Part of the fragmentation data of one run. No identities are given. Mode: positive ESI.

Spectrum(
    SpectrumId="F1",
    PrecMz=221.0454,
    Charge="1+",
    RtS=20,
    peakList=[(62.9824, 4), (80.9485, 32), (82.9454, 3), (83.0112, 8), (97.0264, 3), (104.9927, 37), (113.0215, 7), (141.0524, 4), (157.0475, 13), (202.9775, 2), (203.0528, 50), (221.0455, 100)]
)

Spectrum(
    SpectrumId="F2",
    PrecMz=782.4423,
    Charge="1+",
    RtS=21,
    peakList=[(80.9485, 100), (82.9455, 34), (135.0030, 8), (138.9064, 11), (140.9038, 7), (196.8654, 28), (198.8623, 34), (200.8589, 8), (254.8238, 28), (256.8209, 40), (258.8180, 17), (312.7820, 4), (314.7783, 7), (372.7378, 7), (374.7358, 5), (430.6979, 7), (432.6957, 8)]
)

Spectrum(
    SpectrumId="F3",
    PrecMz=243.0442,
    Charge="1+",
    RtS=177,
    peakList=[(179.0015, 11), (197.0123, 100), (215.0229, 39), (220.0282, 7)]
)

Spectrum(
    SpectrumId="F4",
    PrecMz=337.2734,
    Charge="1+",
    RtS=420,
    peakList=[(55.0551, 5), (57.0343, 17), (67.0549, 20), (69.0707, 15), (71.0499, 10), (71.0859, 5), (79.0551, 6), (81.0705, 58), (83.0862, 17), (85.0653, 9), (91.0548, 5), (93.0705, 11), (95.0861, 72), (97.1019, 14), (99.0809, 6), (107.0859, 14), (108.9137, 5), (109.0804, 4), (109.1017, 50), (111.1172, 7), (119.0851, 6), (121.1015, 15), (123.1172, 13), (133.1012, 7), (135.1169, 13), (137.1329, 8), (149.1334, 7), (154.8124, 5), (161.1331, 5), (191.1791, 6), (273.8002, 4), (291.2692, 18), (301.2516, 5), (309.2792, 51), (312.2107, 5), (337.2729, 100)]
)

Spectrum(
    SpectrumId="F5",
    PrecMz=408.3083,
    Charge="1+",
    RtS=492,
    peakList=[(67.0113, 4), (70.9723, 4), (72.0979, 5), (79.0907, 4), (81.0192, 100), (94.0269, 35), (95.0348, 5), (95.0863, 5), (108.0424, 5), (122.0578, 10), (136.0733, 5), (150.0893, 11), (164.1047, 12), (178.1206, 13), (192.1360, 12), (206.1527, 15), (221.1749, 11), (236.1632, 6), (248.1630, 7), (250.1780, 73), (266.1727, 16), (318.7533, 6)]
)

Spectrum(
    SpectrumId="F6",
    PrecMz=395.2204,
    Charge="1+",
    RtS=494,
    peakList=[(95.0863, 7), (116.9723, 33), (116.9847, 21), (131.0005, 15), (140.0007, 7), (143.0002, 12), (145.0157, 22), (155.0365, 7), (157.0158, 14), (158.9952, 26), (159.0317, 6), (167.0367, 12), (170.9951, 14), (171.0320, 6), (173.0110, 52), (174.9901, 66), (177.0058, 41), (181.0524, 17), (185.0107, 17), (185.0469, 7), (187.0265, 17), (189.0058, 75), (191.0213, 15), (195.0680, 14), (199.0267, 10), (203.0216, 22), (209.0837, 15), (213.0424, 8), (217.0373, 7), (231.0527, 5), (313.1673, 40), (331.1780, 100), (349.1888, 53), (354.1948, 8), (367.1993, 15), (372.2045, 7)]
)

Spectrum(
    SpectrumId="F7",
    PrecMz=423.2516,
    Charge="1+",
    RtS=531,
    peakList=[(116.9723, 28), (116.9846, 19), (131.0002, 17), (143.0003, 15), (145.0158, 22), (153.0213, 8), (157.0162, 13), (158.9953, 24), (167.0369, 14), (170.9949, 12), (171.0316, 9), (173.0110, 49), (174.9902, 68), (177.0059, 43), (181.0524, 20), (185.0114, 20), (185.0471, 10), (187.0266, 22), (189.0059, 79), (191.0220, 21), (195.0677, 17), (199.0270, 17), (203.0218, 30), (209.0832, 8), (213.0425, 9), (217.0369, 13), (227.0585, 8), (237.1146, 10), (243.0895, 8), (341.1993, 46), (359.2094, 100), (377.2198, 58), (382.2245, 9), (395.2301, 14), (400.2362, 7), (405.3736, 7)]
)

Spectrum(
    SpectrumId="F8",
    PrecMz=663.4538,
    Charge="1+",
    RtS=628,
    peakList=[(57.0707, 29), (327.0783, 34), (383.1413, 52), (439.2033, 71), (495.2664, 100), (551.3298, 38), (607.3933, 18)]
)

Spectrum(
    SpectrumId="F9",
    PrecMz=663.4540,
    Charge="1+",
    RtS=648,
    peakList=[(57.0707, 31), (327.0783, 49), (383.1411, 70), (439.2035, 100), (495.2661, 87), (551.3288, 59), (607.3923, 16), (653.5425, 5)]
)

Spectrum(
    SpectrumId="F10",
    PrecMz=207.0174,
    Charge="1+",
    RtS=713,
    peakList=[(115.9643, 100), (116.9721, 7), (133.9746, 46), (156.9906, 6), (165.9909, 8), (184.0015, 13)]
)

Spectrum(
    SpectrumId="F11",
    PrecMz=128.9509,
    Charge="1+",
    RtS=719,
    peakList=[(59.9311, 21), (77.0016, 5), (85.0074, 100), (86.0069, 50), (94.0127, 14), (95.0120, 6), (97.0160, 5), (111.9687, 15), (118.9677, 19), (122.0195, 46)]
)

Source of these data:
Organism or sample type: Homo sapiens
Acquired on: Q Exactive
This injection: clinical group: Alzheimer's disease or chronic illness; material: cerebrospinal fluid; extract: methanol-water (4:1); method: C18 reverse phase, positive mode, Q Exactive
Project: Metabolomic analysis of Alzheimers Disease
